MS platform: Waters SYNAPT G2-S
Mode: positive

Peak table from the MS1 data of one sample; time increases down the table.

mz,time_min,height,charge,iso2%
170.129,18.92,3.4e2,-,-
366.260,18.97,5.5e2,-,-
446.267,18.98,3.3e2,-,-
286.209,18.98,3.3e2,-,-
491.281,18.98,3.4e2,-,-
291.137,18.99,3.2e2,-,-
491.276,19.00,5.2e2,-,-
446.266,19.03,4.8e2,-,-
344.301,19.03,3.3e2,-,-
344.304,19.06,4.4e2,-,-
111.092,19.07,4.4e2,-,-
447.254,19.08,4.0e2,-,-
170.128,19.12,4.5e2,-,-
447.251,19.14,6.0e2,-,-
491.280,19.14,3.8e2,-,-
158.013,19.24,3.9e2,-,-
171.148,19.25,3.3e2,-,-
446.265,19.26,3.5e2,-,-
307.187,19.26,3.5e2,-,-
139.123,19.27,3.1e2,-,-
111.092,19.28,5.1e2,-,-
170.128,19.33,3.4e2,-,-
285.203,19.37,5.2e2,-,-
447.251,19.42,8.2e2,-,-
85.028,19.42,4.4e2,-,-
446.267,19.43,3.4e2,1,-
98.975,19.45,1.5e3,-,-
170.129,19.45,3.3e2,-,-
291.137,19.47,3.6e2,-,-
111.092,19.49,4.2e2,-,-
158.996,19.50,7.1e2,-,-
167.155,19.55,3.6e2,-,-
446.270,19.58,3.5e2,-,-
158.012,19.62,3.5e2,-,-
111.092,19.68,4.3e2,-,-
240.232,19.68,3.5e2,-,-
447.251,19.68,4.8e2,-,-
140.002,19.70,6.3e2,-,-
85.029,19.70,3.0e2,-,-
446.267,19.73,3.3e2,-,-
167.153,19.76,3.7e2,-,-
170.128,19.77,3.5e2,-,-
167.155,19.78,3.1e2,-,-
491.277,19.80,5.1e2,-,-
285.205,19.80,4.2e2,-,-
279.093,19.80,3.4e2,-,-
291.136,19.85,3.5e2,1,-
447.251,19.88,5.9e2,-,-
167.154,19.91,4.6e2,-,-
111.092,19.96,4.9e2,-,-
446.268,19.98,3.4e2,-,-
170.128,19.99,3.6e2,-,-
447.254,20.00,3.8e2,-,-
285.204,20.01,3.1e2,-,-
291.136,20.08,3.1e2,-,-
346.285,20.11,6.7e2,-,-
331.210,20.13,3.1e2,-,-
446.267,20.13,4.1e2,-,-
491.280,20.14,5.4e2,-,-
140.002,20.16,5.4e2,-,-
346.286,20.18,3.6e2,-,-
447.247,20.21,3.1e2,-,-
171.149,20.22,3.0e2,-,-
158.012,20.23,3.8e2,-,-
446.266,20.23,3.1e2,-,-
346.283,20.24,3.0e2,-,-
346.284,20.31,4.0e2,-,-
111.092,20.32,3.8e2,-,-
346.285,20.34,3.2e2,-,-
446.271,20.36,3.3e2,-,-
158.013,20.40,3.7e2,-,-
291.135,20.40,3.4e2,-,-
158.996,20.40,6.6e2,-,-
447.249,20.43,6.1e2,-,-
171.149,20.44,3.0e2,-,-
139.123,20.47,3.5e2,-,-
170.128,20.55,3.2e2,-,-
158.012,20.56,4.1e2,-,-
291.136,20.62,5.3e2,-,-
170.128,20.64,3.9e2,-,-
447.250,20.67,6.6e2,-,-
140.001,20.67,5.7e2,-,-
158.012,20.68,3.5e2,-,-
291.137,20.69,3.8e2,-,-
491.277,20.75,5.3e2,-,-
446.267,20.77,4.0e2,-,-
331.214,20.77,3.1e2,-,-
291.136,20.80,3.1e2,-,-
111.092,20.83,4.4e2,-,-
167.154,20.87,5.1e2,-,-
345.279,20.95,5.2e2,-,-
170.129,21.00,3.5e2,-,-
158.012,21.01,3.1e2,-,-
446.266,21.02,3.7e2,-,-
139.123,21.03,3.3e2,-,-
140.002,21.03,5.2e2,-,-
291.137,21.05,3.6e2,-,-
256.964,21.05,3.3e2,-,-
345.287,21.07,4.8e2,-,-
167.154,21.10,4.3e2,-,-
